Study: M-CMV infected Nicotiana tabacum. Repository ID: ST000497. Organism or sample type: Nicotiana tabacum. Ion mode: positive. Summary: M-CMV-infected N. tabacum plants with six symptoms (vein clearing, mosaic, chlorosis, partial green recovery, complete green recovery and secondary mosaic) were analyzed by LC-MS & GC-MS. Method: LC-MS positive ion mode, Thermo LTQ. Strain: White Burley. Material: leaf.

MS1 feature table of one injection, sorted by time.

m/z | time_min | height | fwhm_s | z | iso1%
543.4 | 3.41 | 1.1e4 | 3 | 1 | 50
246.2 | 3.42 | 1.4e4 | 3 | - | -
378.3 | 3.42 | 9.1e3 | 4 | - | -
92.3 | 3.43 | 1.7e4 | 10 | - | -
384.2 | 3.43 | 1.4e4 | 3 | - | -
718.2 | 3.43 | 1.3e4 | 3 | 1 | 52
873.4 | 3.43 | 1.1e4 | 3 | 1 | 62
298.1 | 3.43 | 5.3e4 | 2 | 1 | 23
325.3 | 3.44 | 1.2e4 | 2 | - | -
173.1 | 3.45 | 3.2e4 | 3 | - | -
303.5 | 3.45 | 2.5e4 | 7 | - | -
191.1 | 3.45 | 1.4e4 | 22 | - | -
214.0 | 3.46 | 4.1e4 | 2 | - | -
192.1 | 3.46 | 4.0e4 | 2 | - | -
219.1 | 3.46 | 2.5e4 | 2 | - | -
175.1 | 3.46 | 1.3e4 | 4 | - | -
228.2 | 3.46 | 1.2e4 | 4 | - | -
313.3 | 3.47 | 2.8e4 | 2 | - | -
608.5 | 3.47 | 2.3e4 | 2 | 1 | 34
146.1 | 3.47 | 1.6e4 | 17 | - | -
535.9 | 3.47 | 9.1e3 | 4 | - | -
331.2 | 3.49 | 2.5e4 | 3 | - | -
407.3 | 3.49 | 1.7e4 | 3 | - | -
362.3 | 3.49 | 1.7e4 | 2 | - | -
383.4 | 3.49 | 1.4e4 | 2 | - | -
107.0 | 3.49 | 1.2e4 | 23 | - | -
314.3 | 3.49 | 1.1e4 | 5 | - | -
360.3 | 3.49 | 1.1e4 | 2 | - | -
379.2 | 3.49 | 1.1e4 | 3 | - | -
487.5 | 3.49 | 2.5e4 | 2 | 1 | 31
361.3 | 3.49 | 2.3e4 | 3 | - | -
286.3 | 3.49 | 1.3e4 | 5 | - | -
538.0 | 3.50 | 3.4e4 | 3 | 1 | 26
347.3 | 3.50 | 2.7e4 | 2 | - | -
482.1 | 3.50 | 1.9e4 | 2 | - | -
543.3 | 3.50 | 1.1e4 | 2 | 1 | 32
346.2 | 3.51 | 4.8e4 | 2 | - | -
538.2 | 3.51 | 3.2e4 | 3 | 1 | 28
284.1 | 3.51 | 1.2e4 | 4 | - | -
128.1 | 3.51 | 1.0e4 | 5 | - | -
510.4 | 3.51 | 9.1e3 | 6 | 1 | 38
351.2 | 3.52 | 1.6e4 | 3 | - | -
348.3 | 3.52 | 1.3e4 | 3 | - | -
666.8 | 3.52 | 2.6e4 | 2 | - | -
570.6 | 3.52 | 1.3e4 | 3 | - | -
580.3 | 3.52 | 1.1e4 | 3 | 1 | 53
305.2 | 3.53 | 4.3e4 | 2 | - | -
292.3 | 3.53 | 1.5e4 | 3 | - | -
327.2 | 3.53 | 1.4e4 | 2 | - | -
470.4 | 3.54 | 9.4e3 | 4 | - | -
358.2 | 3.54 | 9.2e3 | 4 | - | -
344.3 | 3.55 | 2.6e4 | 2 | 1 | 36
475.5 | 3.56 | 3.3e4 | 3 | 1 | 32
335.3 | 3.56 | 2.2e4 | 2 | 1 | 31
467.9 | 3.56 | 1.4e4 | 3 | - | -
821.3 | 3.56 | 1.1e4 | 4 | - | -
518.2 | 3.56 | 2.9e4 | 4 | - | -
485.5 | 3.56 | 2.2e4 | 2 | 1 | 36
480.3 | 3.56 | 1.1e4 | 2 | - | -
290.1 | 3.56 | 1.0e4 | 3 | - | -
839.5 | 3.57 | 2.5e4 | 3 | 1 | 64
841.5 | 3.57 | 2.2e4 | 2 | - | -
523.5 | 3.57 | 1.4e4 | 2 | 1 | 38
356.4 | 3.57 | 1.3e4 | 5 | - | -
310.2 | 3.57 | 1.2e4 | 3 | - | -
320.3 | 3.57 | 1.2e4 | 4 | - | -
449.3 | 3.58 | 2.9e4 | 3 | - | -
299.2 | 3.58 | 2.2e4 | 2 | - | -
355.3 | 3.58 | 1.4e4 | 5 | - | -
614.3 | 3.58 | 1.4e4 | 2 | - | -
313.2 | 3.58 | 1.2e4 | 2 | - | -
294.2 | 3.58 | 1.2e4 | 3 | - | -
462.2 | 3.58 | 1.2e4 | 4 | - | -
166.1 | 3.59 | 4.4e4 | 2 | - | -
448.1 | 3.59 | 4.2e4 | 3 | - | -
406.1 | 3.59 | 2.5e4 | 3 | - | -
452.0 | 3.59 | 1.6e4 | 4 | - | -
712.6 | 3.59 | 1.4e4 | 2 | - | -
314.2 | 3.59 | 1.2e4 | 6 | - | -
474.2 | 3.59 | 1.2e4 | 6 | - | -
494.3 | 3.59 | 1.2e4 | 2 | - | -
469.2 | 3.59 | 1.2e4 | 4 | - | -
612.1 | 3.59 | 4.0e4 | 3 | 1 | 51
594.0 | 3.59 | 3.5e4 | 3 | - | -
417.4 | 3.59 | 3.2e4 | 3 | - | -
580.3 | 3.59 | 2.8e4 | 3 | 1 | 54
411.4 | 3.59 | 2.3e4 | 2 | - | -
449.9 | 3.59 | 2.3e4 | 3 | - | -
221.1 | 3.59 | 2.3e4 | 2 | - | -
227.2 | 3.59 | 1.6e4 | 4 | - | -
358.4 | 3.59 | 1.6e4 | 2 | - | -
362.3 | 3.59 | 1.6e4 | 2 | - | -
349.3 | 3.59 | 1.5e4 | 1 | - | -
347.6 | 3.59 | 1.3e4 | 3 | - | -
652.5 | 3.59 | 1.2e4 | 5 | - | -
431.3 | 3.59 | 1.1e4 | 6 | - | -
532.7 | 3.59 | 9.9e3 | 3 | - | -
425.3 | 3.59 | 9.5e3 | 4 | - | -
220.2 | 3.60 | 4.1e4 | 1 | - | -
595.2 | 3.60 | 3.5e4 | 3 | - | -
